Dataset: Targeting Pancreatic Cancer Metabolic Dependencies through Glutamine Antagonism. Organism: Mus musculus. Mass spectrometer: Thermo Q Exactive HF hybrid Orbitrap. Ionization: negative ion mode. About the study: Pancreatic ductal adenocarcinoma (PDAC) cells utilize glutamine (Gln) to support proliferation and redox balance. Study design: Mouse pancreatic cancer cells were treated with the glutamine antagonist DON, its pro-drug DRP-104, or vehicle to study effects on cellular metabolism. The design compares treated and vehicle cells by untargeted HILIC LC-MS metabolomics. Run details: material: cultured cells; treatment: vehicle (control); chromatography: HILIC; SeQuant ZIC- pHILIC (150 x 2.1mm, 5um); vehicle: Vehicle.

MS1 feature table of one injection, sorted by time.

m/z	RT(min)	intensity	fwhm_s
490.1886	10.98	2.8e4	27
147.0287	10.98	2.7e4	14
154.0963	11.01	1.8e5	18
162.0751	11.01	1.1e5	12
157.1223	11.01	4.6e4	30
157.0492	11.01	4.2e4	36
77.0273	11.01	4.1e4	17
155.0586	11.01	2.6e4	10
118.0259	11.03	1.2e5	15
121.9413	11.03	7.7e4	10
140.0708	11.03	4.3e4	17
387.1634	11.03	4.1e4	11
223.0281	11.03	2.7e4	17
221.0310	11.05	7.4e4	17
188.0198	11.05	5.8e4	11
176.0089	11.05	5.2e4	12
78.0308	11.05	5.1e4	9
496.1588	11.05	4.7e4	13
121.9195	11.05	4.4e4	12
118.0787	11.05	3.9e4	16
212.0198	11.05	3.6e4	16
138.8593	11.05	2.8e4	9
130.0867	11.05	2.7e4	23
662.0994	11.07	6.9e4	14
78.0536	11.07	5.0e4	11
271.1017	11.07	4.0e4	9
78.0420	11.07	3.7e4	15
121.9638	11.07	3.7e4	14
540.0517	11.09	1.0e5	14
121.0282	11.09	9.5e4	14
245.0881	11.09	3.8e4	18
292.0153	11.09	2.8e4	21
157.0498	11.11	4.4e4	31
89.0416	11.11	4.4e4	17
121.9179	11.13	4.3e4	7
107.0351	11.13	2.7e4	12
766.1050	11.15	5.9e4	16
382.5490	11.17	1.4e5	16
286.9110	11.17	9.2e4	19
176.0427	11.17	2.7e4	21
88.0540	11.19	6.7e4	11
288.9081	11.19	3.9e4	17
166.0916	11.19	3.7e4	20
123.9255	11.19	2.8e4	16
232.9239	11.23	1.5e5	18
214.9755	11.23	5.8e4	11
168.0496	11.23	3.7e4	17
94.9629	11.25	9.6e4	9
298.1133	11.25	6.0e4	28
185.0545	11.25	5.3e4	17
142.0250	11.25	3.6e4	13
78.0304	11.25	3.5e4	14
202.0824	11.28	8.6e4	16
170.0195	11.28	3.4e4	21
106.0397	11.30	9.3e4	8
129.0119	11.30	3.1e4	10
114.9350	11.32	1.4e5	15
113.0232	11.32	1.2e5	10
71.0127	11.32	1.0e5	11
94.9625	11.32	1.0e5	15
96.9759	11.32	9.0e4	102
85.0283	11.32	5.4e4	20
123.8757	11.32	3.3e4	30
194.9391	11.32	2.9e4	18
76.9566	11.32	2.7e4	51
223.7974	11.34	9.5e4	49
221.7996	11.34	6.6e4	84
179.0553	11.34	6.1e4	15
173.9563	11.34	4.6e4	18
169.0972	11.34	4.1e4	31
166.0140	11.34	3.8e4	15
170.0201	11.34	3.7e4	6
122.0315	11.36	1.4e5	5
78.0532	11.36	5.2e4	11
309.1082	11.36	5.2e4	15
175.0603	11.36	3.9e4	21
336.8973	11.36	3.0e4	17
147.0286	11.36	2.9e4	31
108.0111	11.38	9.1e4	8
249.0543	11.38	7.2e4	12
241.0110	11.38	5.0e4	10
140.0702	11.38	4.3e4	58
361.0061	11.38	4.2e4	17
281.9766	11.38	3.0e4	6
94.9958	11.40	1.0e5	21
121.0519	11.40	9.8e4	8
196.0278	11.40	5.9e4	11
225.7950	11.40	4.6e4	46
167.0569	11.40	4.5e4	40
372.0212	11.40	2.6e4	10
165.0558	11.43	1.7e5	11
121.0037	11.43	1.2e5	10
350.0392	11.43	9.5e4	18
257.0773	11.43	8.9e4	9
167.0427	11.43	6.4e4	8
78.0299	11.43	5.7e4	6
78.0529	11.43	5.3e4	11
89.0416	11.43	4.9e4	20
275.0879	11.43	4.4e4	12
173.0447	11.43	3.7e4	31
539.1444	11.43	3.6e4	9
117.0183	11.43	2.9e4	14
76.9564	11.43	2.7e4	32
657.1218	11.46	5.6e4	14
195.9992	11.46	5.2e4	112
487.7541	11.46	4.6e4	12
114.9004	11.46	3.8e4	33
116.0703	11.46	3.0e4	38
78.0644	11.46	2.9e4	20
679.1039	11.46	2.7e4	10
127.0499	11.48	1.4e5	16
121.9387	11.48	9.7e4	8
121.9620	11.48	8.4e4	14
121.9178	11.48	8.3e4	14
78.0305	11.48	8.3e4	14
78.0415	11.48	6.2e4	14
344.0312	11.48	5.9e4	19
100.9842	11.48	2.8e4	32
121.9847	11.48	2.8e4	16
259.0563	11.48	2.7e4	11
114.9349	11.50	1.5e5	16
214.8319	11.50	9.3e4	132
78.0534	11.50	8.0e4	11
446.0885	11.50	4.7e4	14
78.0648	11.50	3.9e4	14
160.0059	11.50	3.9e4	13
78.0199	11.50	3.6e4	8
93.0332	11.50	3.4e4	55
121.8962	11.50	3.2e4	14
153.0660	11.50	2.9e4	10
135.5394	11.50	2.9e4	15
121.9408	11.52	1.2e5	22
164.9786	11.52	9.9e4	7
228.0980	11.52	6.1e4	13
210.0876	11.52	6.1e4	11
167.0429	11.52	5.6e4	12
239.1392	11.52	4.0e4	88
160.0066	11.52	4.0e4	11
177.0329	11.52	3.7e4	17
330.0531	11.52	3.5e4	19
123.9260	11.52	3.4e4	30
199.1693	11.52	3.2e4	35
410.0488	11.52	3.0e4	15
285.1336	11.52	2.8e4	50
260.0881	11.52	2.7e4	11
254.0775	11.54	1.4e5	15
121.9433	11.54	1.0e5	5
94.9962	11.54	1.0e5	21
121.9207	11.54	7.8e4	7
78.0321	11.54	7.5e4	7
78.0438	11.54	7.1e4	5
121.9649	11.54	7.0e4	7
78.0548	11.54	5.3e4	7
145.0928	11.54	5.1e4	11
157.1223	11.54	4.7e4	22
323.0272	11.54	4.7e4	15
329.1232	11.54	4.0e4	63
91.0364	11.54	4.0e4	15
111.0186	11.54	3.9e4	12
166.0924	11.54	3.4e4	22
307.2430	11.54	3.1e4	14
231.1245	11.54	3.0e4	14
304.9158	11.54	3.0e4	15
78.0211	11.54	2.9e4	8
185.0558	11.54	2.7e4	10
76.9811	11.54	2.7e4	34
106.0397	11.57	1.8e5	10
79.9561	11.57	9.0e4	6
212.8339	11.57	8.8e4	212
377.0009	11.57	8.5e4	17
299.0241	11.57	8.1e4	18
302.0988	11.57	7.9e4	14
306.9836	11.57	7.3e4	8
191.0188	11.57	6.7e4	115
143.0448	11.57	5.9e4	15
195.0996	11.57	5.6e4	18
431.2542	11.57	4.5e4	12
195.0019	11.57	4.3e4	11
168.0490	11.57	4.1e4	45
306.1661	11.57	3.1e4	10
253.0494	11.57	3.0e4	13
298.0277	11.57	2.8e4	11
121.9626	11.59	9.2e4	10
89.0414	11.59	7.1e4	12
78.0423	11.59	6.4e4	11
304.8135	11.59	5.9e4	14
78.0299	11.59	5.8e4	10
487.7607	11.59	5.8e4	12
307.3467	11.59	5.7e4	14
145.0501	11.59	3.8e4	27
179.0453	11.59	3.7e4	17
78.0193	11.59	3.5e4	11
230.9993	11.59	3.0e4	11
220.1779	11.59	2.7e4	24
196.0536	11.62	1.1e5	15
94.9628	11.62	1.1e5	23
121.9175	11.62	7.7e4	7
78.0529	11.62	6.9e4	11
111.0075	11.62	5.4e4	16
78.0418	11.62	5.2e4	19
